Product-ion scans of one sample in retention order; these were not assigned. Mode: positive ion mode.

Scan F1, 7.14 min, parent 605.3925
#,m/z,INTENSITY
1,80.950,4
2,109.103,3
3,119.089,3
4,121.062,4
5,122.035,4
6,163.149,3
7,205.083,4
8,217.124,3
9,238.112,3
10,255.078,4
11,547.383,5
12,605.386,100

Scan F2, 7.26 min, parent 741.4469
#,m/z,INTENSITY
1,80.946,4
2,137.057,5
3,193.062,4
4,216.922,6
5,267.122,5
6,271.119,6
7,277.143,4
8,737.492,5
9,738.498,8
10,739.503,6
11,741.445,100

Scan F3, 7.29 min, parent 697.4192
#,m/z,INTENSITY
1,123.039,5
2,195.100,3
3,209.078,2
4,210.123,2
5,237.112,2
6,280.166,2
7,325.163,2
8,367.169,3
9,453.242,2
10,694.477,7
11,697.413,100

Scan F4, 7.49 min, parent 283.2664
#,m/z,INTENSITY
1,67.055,45
2,69.070,85
3,70.073,7
4,71.086,17
5,73.065,5
6,77.038,10
7,79.055,70
8,80.058,10
9,81.070,75
10,83.049,20
11,83.086,79
12,85.065,6
13,85.100,7
14,91.054,36
15,93.070,100
16,94.074,9
17,95.086,71
18,97.065,52
19,97.102,55
20,98.069,6
21,101.060,5
22,105.046,8
23,105.072,12
24,107.086,75
25,109.102,21
26,111.080,24
27,111.118,6
28,115.076,5
29,121.102,55
30,122.104,8
31,123.117,8
32,125.098,15
33,135.117,40
34,149.132,20
35,153.128,6
36,163.147,9

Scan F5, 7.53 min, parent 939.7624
#,m/z,INTENSITY
1,323.255,3
2,345.239,37
3,357.217,3
4,358.187,3
5,358.231,3
6,385.185,3
7,408.278,3
8,639.486,100
9,640.494,45
10,641.502,3
11,643.478,3
12,645.501,3

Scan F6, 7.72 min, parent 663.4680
#,m/z,INTENSITY
1,137.058,9
2,167.101,5
3,211.096,8
4,283.116,7
5,321.234,4
6,343.223,100
7,344.223,19
8,365.197,6
9,395.159,5
10,551.346,5
11,663.465,49

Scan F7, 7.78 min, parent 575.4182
#,m/z,INTENSITY
1,197.080,9
2,295.153,5
3,305.212,5
4,343.224,14
5,344.226,4
6,393.310,4
7,519.293,4
8,575.412,100

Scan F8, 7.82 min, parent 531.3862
#,m/z,INTENSITY
1,151.112,5
2,177.093,6
3,209.080,5
4,249.127,4
5,419.251,12
6,529.363,6
7,531.386,100

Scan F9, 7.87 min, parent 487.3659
#,m/z,INTENSITY
1,80.949,6
2,90.977,5
3,123.044,6
4,193.084,5
5,209.080,11
6,419.250,6
7,485.319,7
8,487.363,100

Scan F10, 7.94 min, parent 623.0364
#,m/z,INTENSITY
1,248.980,7
2,289.943,4
3,290.929,3
4,331.957,5
5,393.977,12
6,395.971,4
7,413.978,11
8,415.974,14
9,455.987,13
10,457.982,6
11,475.991,9
12,477.989,28
13,540.006,84
14,541.004,8
15,558.019,28
16,623.032,100

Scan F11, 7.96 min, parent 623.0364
#,m/z,INTENSITY
1,289.948,5
2,311.945,4
3,331.954,10
4,351.963,4
5,353.955,4
6,373.966,5
7,393.972,14
8,413.976,11
9,415.972,9
10,455.986,14
11,457.985,4
12,475.993,13
13,477.990,27
14,478.986,4
15,540.006,74
16,541.012,7
17,558.017,17
18,559.022,6
19,623.032,100

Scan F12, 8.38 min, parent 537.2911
#,m/z,INTENSITY
1,80.949,4
2,123.043,4
3,155.014,5
4,177.090,4
5,184.890,3
6,191.068,3
7,200.952,7
8,265.140,3
9,279.126,4
10,284.303,4
11,293.129,3
12,311.293,7
13,323.149,5
14,422.249,3
15,423.250,3
16,437.272,12
17,438.283,5
18,509.292,46
19,510.296,17
20,511.306,6
21,521.254,9
22,522.264,9
23,523.265,4
24,537.287,100

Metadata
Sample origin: Homo sapiens
Acquired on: maXis
Sample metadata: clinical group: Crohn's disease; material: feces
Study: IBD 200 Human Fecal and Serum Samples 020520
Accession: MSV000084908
